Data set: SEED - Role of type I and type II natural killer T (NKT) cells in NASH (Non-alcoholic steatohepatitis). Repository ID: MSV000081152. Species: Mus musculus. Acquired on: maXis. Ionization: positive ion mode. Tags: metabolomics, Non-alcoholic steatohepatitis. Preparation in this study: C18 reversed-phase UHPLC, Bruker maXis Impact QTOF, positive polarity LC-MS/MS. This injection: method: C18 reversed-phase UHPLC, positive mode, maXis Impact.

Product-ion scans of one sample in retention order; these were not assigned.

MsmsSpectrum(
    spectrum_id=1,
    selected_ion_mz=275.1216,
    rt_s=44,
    msms={234.9513: 999, 252.9622: 324, 216.9416: 197, 176.0828: 137, 198.9321: 133, 235.9510: 109, 170.9668: 62, 175.1151: 50, 230.9299: 46}
)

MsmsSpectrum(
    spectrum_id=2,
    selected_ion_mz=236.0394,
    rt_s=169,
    msms={162.0543: 999, 210.0444: 191, 220.0293: 143, 144.0454: 138, 134.0612: 135, 228.0525: 126, 116.0502: 106, 192.0335: 106, 202.0202: 101, 203.9401: 91, 148.0381: 90, 118.0663: 78, 233.9871: 69, 174.0250: 62, 208.0045: 60, 163.0591: 56, 84.9605: 55, 146.0611: 55}
)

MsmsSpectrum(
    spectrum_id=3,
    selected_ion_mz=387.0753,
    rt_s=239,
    msms={220.1337: 999, 237.1592: 521, 149.0602: 291, 107.0494: 246, 121.0657: 239, 387.0751: 213, 369.0681: 117, 221.1347: 115, 343.0833: 92, 238.1625: 78, 385.2046: 77, 72.0836: 73, 325.0761: 61, 339.0312: 59, 210.1508: 47, 326.0775: 45, 161.0645: 44, 295.0968: 44}
)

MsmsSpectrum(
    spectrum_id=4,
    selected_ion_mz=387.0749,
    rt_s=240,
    msms={220.1326: 999, 237.1597: 494, 149.0605: 301, 387.0725: 196, 107.0503: 184, 221.1395: 111, 385.2112: 97, 369.0670: 96, 121.0636: 95, 238.1617: 94, 339.0394: 78, 343.0855: 71, 72.0828: 67, 130.0680: 61, 222.1406: 59, 110.0677: 51, 357.0375: 48}
)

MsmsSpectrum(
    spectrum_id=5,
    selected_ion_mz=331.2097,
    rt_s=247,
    msms={331.2097: 999, 329.1954: 266, 121.1024: 50, 133.1009: 50, 301.1007: 46, 131.0867: 38, 161.0983: 34, 241.0973: 33}
)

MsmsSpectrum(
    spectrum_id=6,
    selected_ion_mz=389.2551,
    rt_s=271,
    msms={389.2519: 999, 387.2363: 120, 157.1029: 70, 353.2468: 48, 197.1322: 42, 354.2544: 40, 131.0844: 37, 225.1626: 31, 199.1508: 26, 371.2613: 26, 336.9110: 25, 145.0999: 24, 159.1180: 24, 133.1013: 24, 177.0543: 24, 95.0830: 22, 147.1158: 22, 141.0708: 22}
)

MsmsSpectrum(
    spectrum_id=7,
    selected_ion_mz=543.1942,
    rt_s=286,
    msms={445.2248: 999, 543.1963: 608, 427.2128: 247, 525.1848: 243, 446.2315: 225, 541.3060: 148, 443.1896: 145, 431.2418: 120, 463.2354: 119, 413.2252: 113, 184.0697: 110, 526.1851: 81, 425.1805: 76, 428.2227: 64, 410.2129: 54, 211.1485: 53, 446.1901: 52, 507.5000: 50}
)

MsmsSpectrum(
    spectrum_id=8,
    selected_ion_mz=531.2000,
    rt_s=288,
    msms={142.9383: 999, 531.1989: 402, 411.2494: 179, 435.2465: 94, 417.2421: 82, 160.9487: 77, 413.2606: 72, 412.2682: 62, 448.2425: 56, 481.2460: 55, 415.2379: 51, 529.3499: 49, 355.2644: 49, 479.2347: 48, 528.2070: 45, 447.2469: 43, 430.2291: 42, 414.2718: 42}
)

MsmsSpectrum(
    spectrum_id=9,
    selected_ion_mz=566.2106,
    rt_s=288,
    msms={527.1986: 999, 445.2259: 642, 543.1932: 566, 545.2081: 566, 447.2406: 473, 429.2323: 364, 411.2208: 322, 525.1837: 253, 427.2148: 212, 528.2023: 211, 509.1874: 189, 544.1982: 184, 465.2519: 183, 446.2317: 173, 463.2365: 164, 546.2143: 96, 412.2250: 94, 393.2094: 93}
)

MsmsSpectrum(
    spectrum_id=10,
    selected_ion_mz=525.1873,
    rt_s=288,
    msms={411.2205: 999, 429.2316: 830, 447.2420: 764, 355.2639: 595, 445.2281: 503, 393.2105: 302, 465.2518: 280, 509.1913: 239, 412.2271: 220, 331.0793: 215, 448.2474: 199, 430.2354: 181, 463.2367: 174, 491.1764: 150, 356.2662: 138, 427.2185: 107, 446.2285: 99, 525.1852: 94}
)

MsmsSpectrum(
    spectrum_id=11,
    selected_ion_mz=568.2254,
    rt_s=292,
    msms={527.1988: 999, 545.2098: 505, 447.2417: 443, 429.2319: 378, 411.2216: 375, 528.2030: 299, 509.1890: 199, 465.2525: 180, 546.2130: 148, 448.2455: 138, 430.2347: 126, 412.2234: 111, 491.1793: 99, 529.2012: 87, 393.2100: 81, 355.2625: 62, 510.1899: 53, 547.2106: 51}
)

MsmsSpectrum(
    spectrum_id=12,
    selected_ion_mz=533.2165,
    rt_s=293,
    msms={142.9385: 999, 417.2396: 230, 533.2136: 185, 435.2500: 172, 415.2422: 161, 413.2669: 116, 418.2421: 66, 355.2601: 61, 436.2523: 59, 530.3453: 53, 144.9349: 47, 416.2478: 40, 414.2704: 38, 160.9490: 37, 531.1992: 31}
)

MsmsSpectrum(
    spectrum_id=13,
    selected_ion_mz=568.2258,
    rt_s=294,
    msms={527.1984: 999, 545.2098: 516, 447.2422: 473, 429.2315: 430, 411.2203: 417, 528.2020: 309, 509.1894: 218, 465.2520: 186, 546.2126: 155, 448.2451: 134, 393.2104: 114, 430.2338: 111, 412.2238: 106, 491.1779: 99, 529.2001: 87, 510.1920: 70, 355.2623: 63, 466.2570: 53}
)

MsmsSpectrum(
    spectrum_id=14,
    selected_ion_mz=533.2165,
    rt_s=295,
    msms={142.9385: 999, 417.2386: 231, 533.2119: 228, 435.2484: 194, 530.3484: 125, 415.2416: 122, 413.2638: 101, 483.2647: 83, 355.2623: 75, 418.2404: 69, 531.3544: 67, 436.2551: 56, 144.9352: 53, 160.9491: 45, 433.2483: 42, 414.2735: 38, 416.2406: 34}
)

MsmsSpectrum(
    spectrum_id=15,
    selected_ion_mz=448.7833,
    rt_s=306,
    msms={447.2419: 999, 429.2308: 556, 355.2631: 434, 159.1174: 208, 411.2151: 156, 445.2268: 154, 147.1153: 152, 356.2682: 135, 430.2394: 128, 195.1383: 107, 211.1465: 97, 133.1018: 95, 173.1302: 91, 161.1333: 87, 337.2566: 84, 121.1006: 81, 181.1220: 80, 412.2197: 78}
)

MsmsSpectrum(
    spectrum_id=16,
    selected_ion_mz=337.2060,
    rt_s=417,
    msms={337.2039: 999, 319.1937: 197, 335.1920: 63, 320.2000: 42, 123.0425: 32}
)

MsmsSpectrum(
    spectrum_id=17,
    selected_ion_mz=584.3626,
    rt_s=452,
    msms={561.3452: 999, 562.3524: 388, 579.3555: 384, 580.3587: 133, 531.3008: 120, 559.2913: 92, 549.3039: 89, 513.2878: 62, 563.3507: 53, 581.3708: 50, 543.3378: 43, 532.3023: 36, 558.0159: 35, 279.2312: 33}
)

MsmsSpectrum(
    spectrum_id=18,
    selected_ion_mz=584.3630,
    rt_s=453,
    msms={561.3477: 999, 579.3580: 444, 562.3483: 353, 580.3629: 219, 563.3534: 105, 559.2891: 89, 549.3146: 63, 279.2274: 59, 543.3347: 54, 531.2947: 47, 280.2338: 43, 532.2999: 30}
)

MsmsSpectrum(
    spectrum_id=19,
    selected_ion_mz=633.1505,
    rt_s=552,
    msms={633.1491: 999, 357.0662: 303, 223.0620: 187, 301.0570: 182, 356.0721: 174, 299.0625: 172, 285.0106: 144, 287.0084: 143, 300.0591: 139, 355.0716: 135, 225.0565: 117, 227.0405: 111, 373.1006: 94, 361.0267: 87, 358.0711: 77, 224.0638: 67, 226.0503: 56, 372.0965: 55}
)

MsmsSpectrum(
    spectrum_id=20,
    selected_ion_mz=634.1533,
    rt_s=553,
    msms={634.1495: 999, 357.0688: 207, 226.9547: 121, 358.0652: 109, 356.0667: 99, 287.0082: 89, 224.0610: 88, 302.0620: 87, 355.0711: 86, 223.0631: 83, 299.0647: 76, 301.0627: 76, 374.1023: 66, 359.0659: 62, 361.0207: 60, 373.0976: 56, 631.4210: 55}
)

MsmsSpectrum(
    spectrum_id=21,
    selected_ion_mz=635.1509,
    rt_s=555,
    msms={633.1510: 999, 635.1462: 387, 225.0619: 62, 633.4119: 59, 358.0682: 52, 359.0673: 52, 224.0677: 48}
)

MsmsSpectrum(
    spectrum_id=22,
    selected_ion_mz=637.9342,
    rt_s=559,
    msms={87.0447: 999, 617.4109: 722, 203.1289: 391, 635.1479: 361}
)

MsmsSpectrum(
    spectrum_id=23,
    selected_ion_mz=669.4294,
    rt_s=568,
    msms={669.4323: 999, 87.0450: 203, 646.4238: 51}
)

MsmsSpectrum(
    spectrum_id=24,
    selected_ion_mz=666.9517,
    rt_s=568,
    msms={87.0455: 999, 117.0924: 342, 646.4312: 311}
)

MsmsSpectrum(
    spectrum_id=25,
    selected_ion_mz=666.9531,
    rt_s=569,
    msms={87.0442: 999, 646.4264: 463, 663.4208: 404, 664.4379: 404, 665.4366: 400, 646.9159: 354}
)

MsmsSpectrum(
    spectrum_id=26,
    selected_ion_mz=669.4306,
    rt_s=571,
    msms={669.4324: 999, 87.0436: 127, 649.4171: 53}
)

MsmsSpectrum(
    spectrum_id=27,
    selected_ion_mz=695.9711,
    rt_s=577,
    msms={87.0440: 999, 203.1292: 410, 475.2854: 175}
)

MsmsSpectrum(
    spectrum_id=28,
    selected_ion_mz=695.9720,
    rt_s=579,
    msms={87.0448: 999, 117.0936: 201, 229.1449: 141, 417.2438: 130}
)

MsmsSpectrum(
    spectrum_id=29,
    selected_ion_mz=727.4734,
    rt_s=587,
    msms={727.4743: 999, 87.0447: 204, 725.8329: 140, 725.4946: 108, 725.1546: 67, 724.8167: 63, 704.4680: 56, 203.1322: 28}
)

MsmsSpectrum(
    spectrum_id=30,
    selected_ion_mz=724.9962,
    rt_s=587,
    msms={87.0440: 999, 203.1288: 321}
)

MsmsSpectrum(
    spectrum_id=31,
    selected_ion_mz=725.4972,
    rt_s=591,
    msms={725.4948: 999, 87.0452: 811, 203.1276: 324, 175.1333: 212, 704.9697: 206, 117.0906: 188, 475.2832: 169, 313.1969: 153, 417.2425: 153}
)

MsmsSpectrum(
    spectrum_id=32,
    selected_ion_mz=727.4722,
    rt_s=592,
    msms={727.4738: 999, 725.4984: 239, 725.8302: 205, 87.0455: 154, 725.1510: 139, 724.8215: 114, 203.1295: 45, 704.9742: 40, 438.2845: 40}
)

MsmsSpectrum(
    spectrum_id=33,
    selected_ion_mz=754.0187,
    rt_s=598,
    msms={87.0449: 999, 203.1267: 400, 733.9850: 367, 417.2453: 228, 751.5081: 202, 261.1666: 192, 200.1207: 176, 157.1222: 165}
)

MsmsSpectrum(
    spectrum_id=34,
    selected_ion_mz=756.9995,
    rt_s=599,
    msms={756.9971: 999, 87.0453: 222, 733.4795: 89, 200.1199: 69, 261.1673: 50, 203.1258: 48, 226.9506: 43, 229.1401: 41}
)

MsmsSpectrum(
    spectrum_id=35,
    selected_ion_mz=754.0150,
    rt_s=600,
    msms={87.0442: 999, 203.1310: 264, 733.9974: 241, 117.0921: 216}
)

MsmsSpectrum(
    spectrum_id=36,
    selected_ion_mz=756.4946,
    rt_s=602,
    msms={756.4946: 999, 87.0452: 205, 203.1229: 57, 733.9957: 55}
)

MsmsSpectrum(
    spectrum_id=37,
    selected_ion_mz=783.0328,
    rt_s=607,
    msms={87.0448: 999, 203.1255: 796, 261.1689: 529, 233.1743: 354, 145.0885: 291, 763.0189: 241}
)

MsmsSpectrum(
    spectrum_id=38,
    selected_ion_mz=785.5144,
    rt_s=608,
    msms={785.5141: 999, 87.0446: 211, 203.1282: 54, 783.5391: 41, 783.8710: 31, 763.0106: 24, 783.0428: 24, 261.1679: 24, 475.2900: 21}
)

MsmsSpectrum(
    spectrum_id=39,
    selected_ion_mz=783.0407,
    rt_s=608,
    msms={87.0450: 999, 203.1288: 260, 261.1686: 188, 725.4956: 126, 200.1196: 102, 117.0897: 92, 762.4957: 87, 233.1760: 86, 763.0166: 85}
)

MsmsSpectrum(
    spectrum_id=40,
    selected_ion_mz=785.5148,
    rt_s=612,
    msms={785.5160: 999, 783.1847: 158, 87.0448: 147, 783.8746: 108, 782.1835: 107, 203.1286: 74, 783.5334: 62, 417.2538: 52, 707.4563: 51, 200.1219: 43, 341.2016: 41}
)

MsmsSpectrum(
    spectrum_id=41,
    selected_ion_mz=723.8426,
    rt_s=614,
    msms={505.3365: 999, 467.3109: 902, 679.4627: 880, 87.0442: 869, 621.4202: 869, 447.2942: 853, 117.0888: 702, 721.4884: 680, 554.3764: 675, 720.4942: 605, 563.3796: 545, 438.7899: 524, 186.1211: 508, 496.8255: 491, 409.2716: 486, 351.2229: 475, 226.9530: 443, 719.9951: 437}
)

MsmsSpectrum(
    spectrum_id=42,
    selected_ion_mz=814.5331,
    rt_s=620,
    msms={814.5350: 999, 87.0449: 172, 203.1262: 96, 261.1739: 40, 475.2847: 29}
)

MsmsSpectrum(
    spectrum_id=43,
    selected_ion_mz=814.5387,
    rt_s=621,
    msms={814.5383: 999, 87.0450: 240, 203.1270: 77, 812.0579: 46}
)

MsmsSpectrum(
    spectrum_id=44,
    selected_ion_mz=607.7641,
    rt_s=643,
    msms={158.9664: 999, 605.3969: 588, 505.3345: 540, 447.3017: 507, 389.2435: 430, 233.1726: 425, 351.2256: 421, 107.9660: 387}
)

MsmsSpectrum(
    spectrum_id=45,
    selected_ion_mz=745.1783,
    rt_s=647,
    msms={745.1770: 999, 409.2698: 140, 447.2951: 123, 467.3134: 120, 389.2535: 110, 438.2830: 97, 87.0445: 97, 496.3329: 79, 621.4203: 71, 742.5213: 67, 226.9554: 65, 554.3721: 63, 175.1309: 60, 371.2441: 57, 737.4889: 55, 670.4552: 54, 216.9225: 53, 679.4688: 52}
)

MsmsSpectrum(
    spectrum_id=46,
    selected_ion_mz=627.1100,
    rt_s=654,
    msms={158.9617: 999, 226.9523: 951, 216.9245: 688, 505.3324: 546, 624.0379: 486, 621.4118: 456, 624.4268: 386, 117.0916: 371, 447.2990: 368, 467.3053: 350, 157.1270: 299, 186.1257: 293, 448.3022: 266, 331.2126: 257, 218.9180: 253, 313.1948: 229, 355.0744: 229}
)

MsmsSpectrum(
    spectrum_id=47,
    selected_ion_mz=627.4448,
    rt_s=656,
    msms={226.9501: 999, 158.9648: 754, 624.0352: 578, 467.3112: 527, 389.2482: 522, 563.3724: 484, 447.2928: 402, 90.9770: 395, 216.9238: 335, 351.2243: 323, 505.3320: 323, 117.0915: 318, 371.2393: 313, 409.2704: 265, 438.2871: 265, 175.1328: 255, 380.7544: 248, 218.9194: 238}
)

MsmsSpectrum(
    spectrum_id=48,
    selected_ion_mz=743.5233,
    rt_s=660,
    msms={117.0931: 999, 226.9498: 845, 447.2823: 792, 467.3084: 792, 409.2725: 668, 313.2036: 597, 496.3345: 597, 158.9624: 585, 438.7944: 550, 438.2771: 520, 389.2479: 508, 175.1351: 491, 87.0442: 479, 670.4533: 467, 741.4898: 467}
)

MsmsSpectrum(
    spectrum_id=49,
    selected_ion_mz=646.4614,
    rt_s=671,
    msms={409.2679: 999, 226.9517: 822, 447.2879: 790, 621.4247: 754, 158.9644: 654, 505.3282: 568, 409.7732: 554, 438.2894: 509, 563.3803: 500, 371.2408: 486, 389.2593: 459, 467.3059: 459, 175.1291: 413, 525.3508: 413, 467.8028: 409, 612.4193: 400, 331.2095: 381, 400.7731: 372}
)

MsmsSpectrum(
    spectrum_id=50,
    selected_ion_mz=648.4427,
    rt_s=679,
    msms={648.4427: 999, 380.2507: 54, 621.4160: 48, 505.3303: 46, 447.2917: 44, 409.2663: 43, 563.3755: 42, 438.2890: 42, 226.9531: 37, 389.2519: 32, 467.3115: 31, 313.1987: 30, 429.2851: 25, 233.1730: 21, 525.3524: 20, 215.1489: 20, 117.0904: 19, 390.2573: 19}
)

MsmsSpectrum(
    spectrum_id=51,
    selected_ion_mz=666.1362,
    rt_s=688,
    msms={226.9520: 999, 158.9630: 417, 663.4395: 194, 409.2679: 181, 87.0449: 171, 175.1312: 159, 90.9734: 145, 447.2915: 145, 380.2514: 126, 563.3716: 125, 331.2083: 124, 621.4211: 124, 273.1861: 112, 438.7846: 111, 117.0924: 108, 362.9168: 108, 389.2505: 105, 664.4299: 100}
)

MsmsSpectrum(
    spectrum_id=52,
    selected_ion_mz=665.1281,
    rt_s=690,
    msms={226.9506: 999, 409.2667: 454, 158.9654: 443, 467.3066: 389, 117.0905: 383, 438.2893: 381, 389.2484: 292, 505.3382: 260, 90.9774: 253, 563.3738: 211, 447.2921: 204, 621.4160: 187, 380.2511: 186, 265.9622: 179, 313.2034: 174, 87.0448: 171, 233.1772: 171, 663.4228: 171}
)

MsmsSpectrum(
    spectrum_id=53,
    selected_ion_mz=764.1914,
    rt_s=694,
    msms={764.1891: 999, 226.9505: 292, 438.7888: 105, 216.9204: 98, 389.2515: 95, 467.3087: 85, 158.9640: 76, 447.2935: 76, 563.3746: 64, 409.2743: 64, 679.4573: 61, 525.3505: 60, 554.8757: 58, 496.3346: 57, 352.8917: 56, 505.3374: 56, 101.0712: 55, 175.1328: 55}
)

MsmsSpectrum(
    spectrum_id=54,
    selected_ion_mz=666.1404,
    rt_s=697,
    msms={226.9515: 999, 158.9657: 460, 505.3386: 386, 409.2632: 340, 621.4111: 317, 389.2514: 289, 447.2917: 270, 563.3751: 266, 331.2118: 261, 496.3284: 253, 438.2935: 252, 175.1332: 242, 380.2451: 221, 438.7891: 213, 87.0449: 205, 117.0899: 204, 186.1246: 201, 467.3058: 201}
)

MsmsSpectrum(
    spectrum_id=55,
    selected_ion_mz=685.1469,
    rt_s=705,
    msms={175.1332: 999, 226.9516: 968, 670.7836: 795, 447.2891: 711, 117.0908: 649, 87.0431: 580, 158.9630: 544, 683.4559: 481, 533.3315: 450, 216.9201: 439, 679.4587: 424}
)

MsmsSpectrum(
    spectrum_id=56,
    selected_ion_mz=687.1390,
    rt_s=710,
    msms={687.1368: 999, 438.2881: 64, 447.2962: 53, 505.3311: 50, 87.0458: 41, 226.9545: 41, 563.3815: 35, 621.4166: 34, 467.3102: 34, 467.8090: 34, 380.2481: 32, 409.7667: 31, 175.1313: 29, 496.3260: 29, 525.3441: 28, 107.9670: 27, 389.2549: 26, 215.1442: 26}
)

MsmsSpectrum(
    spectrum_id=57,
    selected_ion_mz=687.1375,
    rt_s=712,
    msms={687.1388: 999, 438.2863: 55, 467.3113: 43, 447.2897: 42, 621.4171: 39, 389.2520: 32, 679.4649: 30, 158.9637: 29, 505.3307: 27, 467.8195: 24, 380.2440: 24, 117.0890: 22, 313.1960: 21, 331.2131: 21, 351.2276: 20, 87.0450: 19, 175.1322: 19, 409.7681: 18}
)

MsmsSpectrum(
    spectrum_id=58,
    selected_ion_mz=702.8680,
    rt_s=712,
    msms={226.9506: 999, 158.9646: 183, 362.9245: 92, 294.9431: 91, 699.4550: 72, 430.9095: 61, 700.4618: 59, 699.9583: 57, 162.9979: 43, 90.9778: 42, 699.7180: 40}
)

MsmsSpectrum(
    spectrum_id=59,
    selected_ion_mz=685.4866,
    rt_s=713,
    msms={447.2895: 999, 505.3311: 747, 467.8095: 687, 175.1366: 664, 563.3732: 637, 380.2428: 579, 389.2513: 578, 351.2245: 541, 438.2829: 495, 496.3318: 495, 117.0926: 463, 226.9486: 463, 525.8506: 433, 467.3071: 426, 525.3500: 387, 506.3387: 339, 255.1537: 328, 621.4064: 316}
)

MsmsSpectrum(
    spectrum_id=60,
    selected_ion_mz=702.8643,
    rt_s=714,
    msms={226.9505: 999, 158.9641: 272, 362.9268: 131, 430.9144: 127, 294.9357: 84, 90.9798: 67, 699.4489: 50, 227.9493: 45, 223.0640: 41, 157.1228: 39}
)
